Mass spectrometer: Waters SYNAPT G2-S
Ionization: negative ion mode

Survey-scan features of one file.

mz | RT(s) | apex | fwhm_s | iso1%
132.047 | 249 | 3.0e2 | 21 | -
286.038 | 249 | 2.6e2 | 6 | -
403.159 | 249 | 2.6e2 | 7 | -
266.103 | 250 | 2.5e3 | 4 | -
305.125 | 250 | 1.8e3 | 4 | -
239.129 | 250 | 1.7e3 | 4 | -
175.024 | 250 | 1.1e3 | 15 | -
113.024 | 250 | 1.0e3 | 8 | -
297.098 | 250 | 9.1e2 | 4 | -
172.076 | 250 | 7.8e2 | 15 | -
387.194 | 250 | 7.7e2 | 4 | -
307.130 | 250 | 5.6e2 | 5 | -
299.057 | 250 | 4.3e2 | 4 | -
411.166 | 250 | 3.7e2 | 6 | -
313.165 | 250 | 3.2e2 | 25 | -
255.124 | 250 | 3.0e2 | 3 | -
519.150 | 250 | 3.0e2 | 5 | -
647.131 | 250 | 2.8e2 | 14 | -
647.123 | 250 | 2.6e2 | 17 | -
263.129 | 251 | 4.2e3 | 4 | -
219.139 | 251 | 1.7e3 | 4 | -
139.076 | 251 | 1.1e3 | 4 | -
199.098 | 251 | 1.1e3 | 7 | -
405.213 | 251 | 1.1e3 | 4 | -
201.128 | 251 | 1.1e3 | 4 | -
331.117 | 251 | 8.0e2 | 4 | -
351.001 | 251 | 6.0e2 | 8 | -
281.102 | 251 | 5.6e2 | 4 | -
289.130 | 251 | 5.5e2 | 9 | -
138.069 | 251 | 5.0e2 | 4 | -
273.077 | 251 | 4.5e2 | 11 | -
463.127 | 251 | 4.1e2 | 8 | -
393.087 | 251 | 2.4e2 | 4 | -
489.141 | 252 | 4.3e3 | 6 | 23
214.108 | 252 | 3.4e3 | 6 | -
345.156 | 252 | 9.5e2 | 7 | -
201.113 | 252 | 8.8e2 | 5 | -
511.123 | 252 | 6.4e2 | 6 | -
246.991 | 252 | 3.4e2 | 19 | -
271.066 | 252 | 3.1e2 | 14 | -
